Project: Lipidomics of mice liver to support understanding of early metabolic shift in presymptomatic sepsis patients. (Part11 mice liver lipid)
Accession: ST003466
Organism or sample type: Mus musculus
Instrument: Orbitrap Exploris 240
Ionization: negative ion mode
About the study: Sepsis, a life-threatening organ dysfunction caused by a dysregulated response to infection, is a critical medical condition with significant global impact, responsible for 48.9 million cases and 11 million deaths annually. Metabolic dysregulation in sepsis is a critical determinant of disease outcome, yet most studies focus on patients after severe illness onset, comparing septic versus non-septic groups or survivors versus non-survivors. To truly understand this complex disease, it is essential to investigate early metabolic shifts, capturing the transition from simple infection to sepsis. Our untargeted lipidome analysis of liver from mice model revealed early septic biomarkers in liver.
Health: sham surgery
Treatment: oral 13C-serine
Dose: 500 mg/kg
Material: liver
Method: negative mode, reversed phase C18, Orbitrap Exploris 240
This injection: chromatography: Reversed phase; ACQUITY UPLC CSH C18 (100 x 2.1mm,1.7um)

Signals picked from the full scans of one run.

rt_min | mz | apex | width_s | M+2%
9.71 | 904.519 | 2.1e5 | 13 | -
9.71 | 1121.527 | 1.2e5 | 17 | -
9.71 | 1049.455 | 7.0e4 | 11 | -
9.71 | 514.164 | 6.2e4 | 10 | -
9.71 | 1136.497 | 6.1e4 | 19 | -
9.71 | 1013.090 | 5.9e4 | 7 | -
9.72 | 991.569 | 2.6e5 | 15 | -
9.72 | 848.498 | 2.5e5 | 14 | -
9.72 | 875.509 | 2.1e5 | 13 | -
9.72 | 910.485 | 1.9e5 | 13 | -
9.72 | 861.536 | 1.5e5 | 12 | -
9.72 | 1043.513 | 9.7e4 | 14 | -
9.72 | 935.465 | 9.4e4 | 11 | -
9.72 | 938.474 | 9.0e4 | 10 | 77
9.72 | 916.485 | 8.9e4 | 16 | -
9.72 | 1188.512 | 7.2e4 | 18 | -
9.72 | 1088.489 | 6.3e4 | 31 | -
9.73 | 845.566 | 3.5e5 | 13 | -
9.73 | 989.488 | 3.3e5 | 14 | -
9.73 | 968.571 | 2.1e5 | 13 | 34
9.73 | 960.548 | 1.7e5 | 11 | -
9.73 | 914.551 | 1.5e5 | 15 | -
9.73 | 854.483 | 1.4e5 | 11 | -
9.73 | 913.552 | 1.3e5 | 14 | -
9.73 | 847.567 | 1.2e5 | 15 | -
9.73 | 820.563 | 1.1e5 | 11 | -
9.73 | 942.486 | 1.1e5 | 13 | -
9.73 | 1006.538 | 1.1e5 | 14 | -
9.73 | 908.559 | 9.9e4 | 11 | -
9.73 | 991.506 | 8.8e4 | 15 | -
9.73 | 975.527 | 8.5e4 | 16 | -
9.73 | 1183.497 | 8.0e4 | 14 | -
9.73 | 277.184 | 8.0e4 | 9 | -
9.73 | 1111.426 | 7.2e4 | 7 | -
9.73 | 1113.505 | 7.0e4 | 8 | -
9.74 | 1054.543 | 1.0e5 | 16 | -
9.74 | 449.312 | 9.3e4 | 11 | -
9.74 | 1052.465 | 9.1e4 | 13 | -
9.74 | 972.455 | 8.2e4 | 11 | -
9.74 | 1034.479 | 7.5e4 | 14 | -
9.74 | 1102.465 | 6.2e4 | 11 | -
9.74 | 933.471 | 5.7e4 | 13 | -
9.76 | 1056.471 | 2.1e5 | 16 | -
9.76 | 850.498 | 1.3e5 | 14 | -
9.76 | 923.510 | 1.0e5 | 8 | -
9.76 | 1036.559 | 9.0e4 | 14 | -
9.76 | 344.135 | 6.7e4 | 13 | -
9.76 | 944.462 | 6.4e4 | 5 | -
9.76 | 1072.445 | 6.3e4 | 7 | -
9.76 | 593.122 | 5.7e4 | 7 | -
9.76 | 291.200 | 5.7e4 | 21 | -
9.77 | 1028.536 | 1.2e5 | 17 | -
9.77 | 972.509 | 1.1e5 | 13 | -
9.77 | 492.361 | 9.7e4 | 14 | -
9.77 | 961.553 | 9.2e4 | 14 | -
9.77 | 1068.511 | 9.1e4 | 13 | -
9.77 | 980.536 | 9.1e4 | 18 | -
9.77 | 271.921 | 8.8e4 | 9 | -
9.77 | 890.511 | 6.9e4 | 13 | -
9.77 | 1186.429 | 5.8e4 | 18 | -
9.78 | 898.578 | 3.0e5 | 14 | -
9.78 | 1042.510 | 1.3e5 | 14 | -
9.78 | 1119.446 | 8.9e4 | 14 | -
9.78 | 1172.463 | 6.4e4 | 7 | -
9.78 | 894.157 | 6.1e4 | 6 | -
9.79 | 1059.563 | 1.0e5 | 14 | -
9.79 | 1037.561 | 7.1e4 | 8 | -
9.79 | 882.554 | 7.0e4 | 9 | -
9.79 | 1046.447 | 6.3e4 | 17 | -
9.79 | 982.537 | 6.1e4 | 16 | -
9.80 | 1120.523 | 1.9e5 | 17 | -
9.80 | 978.459 | 9.4e4 | 14 | -
9.81 | 391.031 | 6.1e4 | 20 | -
9.82 | 948.594 | 1.1e5 | 10 | -
9.82 | 884.543 | 7.3e4 | 9 | -
9.83 | 465.247 | 1.2e5 | 13 | -
9.83 | 467.190 | 7.3e4 | 8 | -
9.84 | 775.549 | 7.9e4 | 12 | -
9.84 | 535.289 | 7.2e4 | 41 | -
9.84 | 1027.161 | 6.5e4 | 6 | -
9.86 | 492.109 | 1.2e5 | 15 | -
9.86 | 308.908 | 9.7e4 | 17 | -
9.86 | 963.119 | 7.1e4 | 7 | 80
9.86 | 246.965 | 6.7e4 | 17 | -
9.87 | 221.842 | 3.0e5 | 15 | -
9.87 | 494.106 | 1.1e5 | 14 | -
9.87 | 725.443 | 6.5e4 | 9 | -
9.89 | 288.936 | 2.1e5 | 19 | -
9.89 | 724.309 | 7.6e4 | 9 | 103
9.90 | 226.966 | 6.7e4 | 19 | -
9.91 | 310.931 | 1.9e5 | 17 | -
9.91 | 638.834 | 7.6e4 | 13 | -
9.91 | 576.863 | 7.4e4 | 11 | -
9.91 | 295.043 | 5.7e4 | 36 | -
9.92 | 440.889 | 2.3e5 | 15 | -
9.92 | 372.901 | 1.8e5 | 15 | -
9.92 | 378.918 | 1.4e5 | 15 | -
9.92 | 508.876 | 1.3e5 | 14 | -
9.93 | 257.819 | 1.3e5 | 13 | -
9.93 | 261.892 | 1.3e5 | 18 | -
9.93 | 303.939 | 7.9e4 | 10 | -
9.93 | 218.817 | 6.7e4 | 11 | -
9.93 | 228.846 | 6.6e4 | 10 | -
9.93 | 242.898 | 5.7e4 | 9 | -
9.94 | 207.837 | 3.3e5 | 11 | -
9.94 | 205.840 | 3.1e5 | 11 | -
9.94 | 215.868 | 2.6e5 | 14 | -
9.94 | 217.866 | 1.8e5 | 13 | -
9.94 | 255.822 | 1.4e5 | 13 | -
9.94 | 231.917 | 1.1e5 | 13 | -
9.94 | 209.834 | 1.1e5 | 11 | -
9.94 | 220.814 | 9.7e4 | 7 | -
9.94 | 212.911 | 9.6e4 | 15 | -
9.94 | 263.889 | 9.3e4 | 15 | -
9.94 | 219.892 | 6.8e4 | 14 | -
9.94 | 225.798 | 6.1e4 | 4 | -
9.96 | 570.846 | 1.2e5 | 14 | -
9.96 | 248.900 | 1.1e5 | 15 | -
9.96 | 502.859 | 1.1e5 | 17 | -
9.96 | 294.885 | 1.1e5 | 15 | -
9.96 | 321.904 | 7.8e4 | 15 | -
9.96 | 446.905 | 6.1e4 | 18 | -
9.96 | 430.859 | 5.9e4 | 13 | -
9.98 | 352.854 | 1.1e5 | 5 | -
9.98 | 221.889 | 6.8e4 | 11 | -
9.99 | 274.960 | 9.8e4 | 15 | -
9.99 | 232.915 | 7.0e4 | 10 | -
9.99 | 892.607 | 5.9e4 | 10 | -
10.00 | 310.870 | 6.0e4 | 17 | -
10.00 | 308.935 | 5.9e4 | 5 | -
10.01 | 254.957 | 1.8e5 | 36 | -
10.02 | 834.526 | 1.0e5 | 9 | -
10.02 | 1180.484 | 6.9e4 | 18 | -
10.02 | 748.528 | 6.3e4 | 11 | -
10.02 | 507.294 | 6.2e4 | 12 | -
10.03 | 896.496 | 7.2e4 | 11 | -
10.03 | 1154.485 | 6.5e4 | 16 | -
10.04 | 940.508 | 6.1e4 | 13 | -
10.04 | 318.937 | 6.1e4 | 12 | -
10.05 | 252.997 | 3.2e5 | 28 | -
10.05 | 952.520 | 1.3e5 | 13 | -
10.05 | 946.574 | 9.8e4 | 13 | -
10.05 | 1220.464 | 8.0e4 | 12 | -
10.05 | 1113.506 | 7.9e4 | 16 | -
10.05 | 201.071 | 7.8e4 | 15 | -
10.05 | 1080.546 | 6.8e4 | 13 | -
10.05 | 1242.454 | 6.5e4 | 17 | -
10.05 | 1160.501 | 6.1e4 | 18 | -
10.07 | 883.556 | 3.0e5 | 14 | -
10.07 | 915.560 | 3.0e5 | 14 | -
10.07 | 1030.541 | 1.8e5 | 14 | -
10.07 | 1034.490 | 1.3e5 | 10 | 47
10.07 | 980.521 | 9.1e4 | 14 | -
10.07 | 835.529 | 6.9e4 | 9 | -
10.07 | 902.518 | 6.8e4 | 13 | -
10.07 | 1143.518 | 5.8e4 | 12 | -
10.08 | 965.573 | 1.1e5 | 12 | -
10.08 | 239.903 | 9.3e4 | 7 | -
10.08 | 1227.486 | 8.3e4 | 19 | -
10.08 | 967.511 | 8.0e4 | 14 | -
10.08 | 257.955 | 7.9e4 | 26 | -
10.08 | 1007.163 | 6.1e4 | 10 | -
10.08 | 769.547 | 5.9e4 | 7 | -
10.09 | 889.553 | 2.4e5 | 14 | -
10.09 | 848.584 | 2.2e5 | 13 | -
10.09 | 1034.554 | 2.2e5 | 17 | -
10.09 | 555.384 | 2.0e5 | 9 | -
10.09 | 203.087 | 1.9e5 | 13 | -
10.09 | 1012.558 | 1.6e5 | 13 | -
10.09 | 972.520 | 1.5e5 | 12 | -
10.09 | 835.607 | 8.9e4 | 10 | -
10.09 | 975.523 | 7.9e4 | 9 | -
10.09 | 203.978 | 7.8e4 | 26 | -
10.09 | 1087.501 | 6.7e4 | 15 | -
10.09 | 1288.451 | 6.6e4 | 17 | -
10.10 | 1090.507 | 3.3e5 | 14 | -
10.10 | 944.571 | 2.7e5 | 13 | -
10.10 | 1089.505 | 1.5e5 | 10 | -
10.10 | 978.526 | 1.3e5 | 13 | -
10.10 | 1044.510 | 1.3e5 | 14 | -
10.10 | 208.977 | 1.2e5 | 26 | -
10.10 | 884.558 | 1.2e5 | 11 | -
10.10 | 1060.554 | 1.1e5 | 13 | -
10.10 | 1017.523 | 1.1e5 | 9 | -
10.10 | 1112.497 | 1.1e5 | 15 | -
10.10 | 608.526 | 9.4e4 | 9 | -
10.10 | 805.104 | 8.9e4 | 10 | -
10.10 | 1050.525 | 8.6e4 | 13 | -
10.10 | 953.523 | 7.8e4 | 8 | -
10.10 | 1152.479 | 7.5e4 | 10 | -
10.10 | 313.968 | 7.5e4 | 16 | -
10.10 | 1014.561 | 7.0e4 | 13 | -
10.10 | 843.568 | 6.6e4 | 14 | -
10.10 | 1157.493 | 6.2e4 | 14 | -
10.10 | 207.651 | 5.7e4 | 12 | -
10.11 | 893.154 | 3.5e5 | 9 | 73
10.11 | 950.524 | 2.8e5 | 13 | -
10.11 | 1019.513 | 1.6e5 | 13 | 103
10.11 | 964.571 | 1.5e5 | 12 | -
10.11 | 445.239 | 6.5e4 | 8 | -
10.11 | 981.523 | 5.9e4 | 5 | -
10.11 | 1174.467 | 5.8e4 | 16 | -
10.12 | 1096.524 | 3.3e5 | 16 | 35
10.12 | 992.566 | 1.8e5 | 11 | 23
10.12 | 956.535 | 1.7e5 | 16 | 67
10.12 | 862.596 | 6.4e4 | 11 | -
10.12 | 1031.545 | 6.1e4 | 15 | -
10.13 | 875.144 | 2.4e5 | 8 | 68
10.13 | 968.572 | 1.5e5 | 16 | -
10.13 | 966.505 | 1.4e5 | 14 | -
10.13 | 983.548 | 1.3e5 | 15 | -
10.13 | 977.535 | 1.2e5 | 12 | -
10.13 | 1013.561 | 1.1e5 | 16 | -
10.13 | 770.572 | 1.1e5 | 5 | -
10.13 | 1226.481 | 1.0e5 | 18 | -
10.13 | 203.074 | 9.1e4 | 11 | -
10.13 | 1142.517 | 7.0e4 | 15 | -
10.13 | 1040.505 | 6.2e4 | 16 | -
10.14 | 1158.494 | 2.2e5 | 16 | -
10.14 | 1018.511 | 2.0e5 | 15 | -
10.14 | 830.674 | 1.6e5 | 13 | -
10.14 | 1164.513 | 1.5e5 | 16 | -
10.14 | 916.564 | 1.4e5 | 12 | -
10.14 | 803.105 | 1.1e5 | 10 | -
10.14 | 905.533 | 8.5e4 | 9 | -
10.14 | 318.023 | 7.0e4 | 28 | -
10.14 | 1051.534 | 6.8e4 | 18 | -
10.14 | 1128.541 | 5.9e4 | 13 | -
10.15 | 1091.510 | 1.6e5 | 12 | -
10.15 | 1045.518 | 1.4e5 | 14 | -
10.15 | 1086.498 | 1.1e5 | 16 | -
10.15 | 718.529 | 1.1e5 | 12 | -
10.15 | 891.552 | 9.9e4 | 14 | -
10.15 | 211.949 | 8.8e4 | 14 | -
10.15 | 979.527 | 8.8e4 | 10 | -
10.15 | 1074.528 | 7.6e4 | 16 | -
10.15 | 1081.549 | 6.9e4 | 10 | -
10.15 | 1151.475 | 6.5e4 | 10 | -
10.16 | 225.897 | 1.4e5 | 3 | -
10.16 | 973.523 | 8.5e4 | 16 | -
10.16 | 976.523 | 8.4e4 | 14 | -
10.16 | 205.988 | 6.7e4 | 7 | -
10.16 | 241.946 | 6.0e4 | 29 | -
10.17 | 204.974 | 2.3e5 | 37 | -
10.17 | 982.540 | 1.9e5 | 14 | -
10.17 | 1024.525 | 7.8e4 | 14 | -
10.17 | 300.003 | 7.0e4 | 20 | -
10.17 | 1088.497 | 6.4e4 | 16 | -
10.17 | 258.952 | 6.4e4 | 28 | -
10.20 | 801.473 | 1.0e5 | 10 | -
10.20 | 1102.477 | 8.5e4 | 16 | -
10.20 | 784.511 | 7.7e4 | 10 | -
10.20 | 297.003 | 5.9e4 | 25 | -
10.21 | 924.594 | 9.4e4 | 14 | -
10.21 | 729.513 | 7.2e4 | 10 | -
10.21 | 1122.526 | 7.1e4 | 16 | -
10.21 | 460.104 | 6.0e4 | 27 | -
10.21 | 846.481 | 5.8e4 | 12 | -
10.22 | 1025.161 | 2.6e5 | 14 | -
10.22 | 225.002 | 7.5e4 | 16 | -
10.23 | 1027.161 | 3.0e5 | 10 | -
10.23 | 1148.465 | 6.2e4 | 18 | -
10.23 | 1030.159 | 5.7e4 | 5 | -
10.24 | 925.598 | 6.0e4 | 12 | -
10.25 | 800.340 | 7.3e4 | 9 | 87
10.25 | 797.500 | 5.9e4 | 9 | -
10.26 | 378.918 | 1.3e5 | 12 | -
10.26 | 434.872 | 1.2e5 | 13 | -
10.26 | 570.846 | 1.1e5 | 12 | -
10.26 | 1029.157 | 8.8e4 | 12 | -
10.27 | 440.889 | 2.2e5 | 14 | -
10.27 | 246.965 | 6.0e4 | 11 | -
10.27 | 446.906 | 6.0e4 | 13 | -
10.28 | 207.837 | 2.2e5 | 11 | -
10.28 | 205.840 | 2.0e5 | 12 | -
10.28 | 209.834 | 7.4e4 | 11 | -
10.28 | 303.939 | 6.9e4 | 10 | -
10.29 | 508.876 | 1.3e5 | 12 | -
10.29 | 226.966 | 7.4e4 | 16 | -
10.31 | 294.885 | 1.1e5 | 12 | -
10.31 | 576.863 | 7.9e4 | 9 | -
10.31 | 638.834 | 7.0e4 | 12 | -
10.31 | 232.915 | 6.5e4 | 11 | -
10.31 | 223.840 | 6.3e4 | 11 | -
10.32 | 372.901 | 1.8e5 | 12 | -
10.33 | 221.842 | 3.2e5 | 12 | -
10.33 | 274.960 | 9.0e4 | 13 | -
10.34 | 255.822 | 1.3e5 | 12 | -
10.34 | 248.960 | 1.3e5 | 18 | -
10.34 | 736.528 | 6.8e4 | 13 | -
10.34 | 391.031 | 6.1e4 | 5 | -
10.35 | 492.109 | 1.4e5 | 11 | 77
10.35 | 348.984 | 6.8e4 | 14 | -
10.36 | 917.185 | 1.2e5 | 5 | 55
10.36 | 257.819 | 1.1e5 | 11 | -
10.37 | 1022.448 | 1.3e5 | 18 | -
10.37 | 217.866 | 1.3e5 | 15 | -
10.37 | 1090.433 | 7.5e4 | 3 | -
10.37 | 1224.399 | 7.0e4 | 6 | -
10.37 | 752.461 | 5.8e4 | 7 | -
10.37 | 503.140 | 5.8e4 | 13 | -
10.38 | 1162.430 | 1.4e5 | 18 | -
10.38 | 1034.477 | 1.4e5 | 16 | -
10.38 | 300.013 | 7.7e4 | 5 | -
10.38 | 1085.127 | 7.7e4 | 7 | -
10.38 | 987.482 | 5.9e4 | 16 | -
10.39 | 1100.459 | 2.0e5 | 16 | -
10.39 | 1095.445 | 1.7e5 | 16 | -
10.39 | 819.155 | 9.5e4 | 12 | -
10.39 | 492.361 | 9.5e4 | 12 | -
10.39 | 968.502 | 6.2e4 | 7 | -
10.40 | 827.497 | 1.4e5 | 14 | -
10.40 | 817.157 | 1.4e5 | 10 | -
10.40 | 679.496 | 1.0e5 | 14 | -
10.41 | 1027.454 | 2.5e5 | 14 | -
10.41 | 892.606 | 2.3e5 | 12 | -
10.41 | 912.470 | 1.9e5 | 13 | -
10.41 | 949.511 | 1.4e5 | 15 | -
10.41 | 830.541 | 1.3e5 | 13 | -
10.41 | 971.443 | 1.2e5 | 16 | -
10.41 | 908.208 | 8.4e4 | 6 | -
10.41 | 1084.415 | 7.6e4 | 5 | -
10.42 | 421.226 | 2.6e5 | 14 | -
10.42 | 1010.477 | 1.3e5 | 15 | 51
10.42 | 986.473 | 1.2e5 | 15 | -
10.42 | 965.196 | 1.1e5 | 9 | -
10.42 | 872.492 | 8.3e4 | 7 | -
10.42 | 747.485 | 6.9e4 | 8 | -
10.44 | 971.508 | 1.6e5 | 16 | -
10.44 | 955.461 | 1.6e5 | 15 | -
10.44 | 957.464 | 1.6e5 | 10 | -
10.44 | 1048.445 | 1.3e5 | 16 | -
10.44 | 908.466 | 1.2e5 | 16 | -
10.44 | 948.456 | 1.2e5 | 15 | -
10.44 | 818.158 | 1.2e5 | 8 | -
10.44 | 967.493 | 1.1e5 | 7 | -
10.44 | 942.565 | 1.0e5 | 12 | -
10.44 | 1016.492 | 9.5e4 | 15 | -
10.44 | 866.463 | 9.0e4 | 12 | -
10.44 | 1029.174 | 8.5e4 | 7 | -
10.45 | 826.496 | 3.0e5 | 15 | -
10.45 | 491.359 | 2.3e5 | 14 | -
10.45 | 829.535 | 2.0e5 | 14 | -
10.45 | 1078.463 | 9.6e4 | 17 | -
10.45 | 1174.150 | 8.0e4 | 12 | -
10.45 | 313.090 | 6.7e4 | 5 | -
10.45 | 326.188 | 6.2e4 | 9 | -
10.46 | 203.087 | 3.5e5 | 12 | -
10.46 | 1118.138 | 3.2e5 | 14 | -
10.46 | 315.075 | 3.2e5 | 9 | -
10.46 | 918.487 | 2.3e5 | 14 | -
10.46 | 978.496 | 2.0e5 | 11 | -
10.46 | 911.466 | 1.9e5 | 12 | -
10.46 | 920.463 | 1.2e5 | 14 | -
10.46 | 907.208 | 1.1e5 | 7 | -
10.46 | 810.525 | 1.0e5 | 15 | -
10.46 | 840.470 | 9.3e4 | 16 | -
10.46 | 1038.489 | 9.0e4 | 16 | -
10.46 | 828.497 | 7.3e4 | 10 | -
10.46 | 1048.239 | 7.2e4 | 7 | -
10.46 | 909.207 | 7.0e4 | 7 | -
10.46 | 1021.459 | 6.6e4 | 8 | -
10.46 | 344.135 | 6.6e4 | 14 | -
10.47 | 1052.250 | 2.4e5 | 10 | -
10.47 | 201.071 | 1.8e5 | 10 | -
10.47 | 225.025 | 1.7e5 | 9 | -
10.47 | 956.456 | 1.3e5 | 16 | -
10.47 | 909.472 | 9.1e4 | 15 | -
10.47 | 771.554 | 8.1e4 | 11 | -
10.47 | 227.492 | 7.4e4 | 14 | -
10.47 | 1154.129 | 6.6e4 | 10 | -
10.47 | 966.195 | 6.6e4 | 7 | -
10.48 | 904.520 | 2.4e5 | 14 | -
10.48 | 837.534 | 2.3e5 | 12 | -
10.48 | 767.634 | 1.9e5 | 12 | -
10.48 | 914.473 | 1.9e5 | 14 | 48
10.48 | 953.470 | 1.7e5 | 11 | -
10.48 | 750.325 | 1.3e5 | 19 | 88
10.48 | 894.485 | 1.1e5 | 15 | -
10.48 | 206.966 | 8.7e4 | 4 | -
10.48 | 760.354 | 8.4e4 | 8 | -
10.48 | 958.468 | 6.9e4 | 15 | -
10.49 | 948.508 | 2.5e5 | 13 | -
10.49 | 343.995 | 2.1e5 | 14 | -
10.49 | 1119.138 | 1.8e5 | 12 | -
10.49 | 1109.108 | 1.7e5 | 16 | -
10.49 | 980.457 | 1.6e5 | 15 | -
10.49 | 203.074 | 1.6e5 | 13 | -
10.49 | 913.481 | 1.4e5 | 14 | -
10.49 | 291.200 | 1.3e5 | 13 | -
10.49 | 921.466 | 1.1e5 | 9 | -
10.49 | 1156.412 | 9.4e4 | 18 | -
10.49 | 924.458 | 7.7e4 | 12 | -
10.49 | 1080.465 | 7.1e4 | 7 | -
10.50 | 865.509 | 3.5e5 | 13 | -
10.50 | 1051.250 | 2.6e5 | 10 | -
10.50 | 240.059 | 2.5e5 | 10 | -
10.50 | 224.027 | 2.3e5 | 10 | -
10.50 | 241.057 | 2.2e5 | 8 | -
10.50 | 882.521 | 1.8e5 | 11 | -
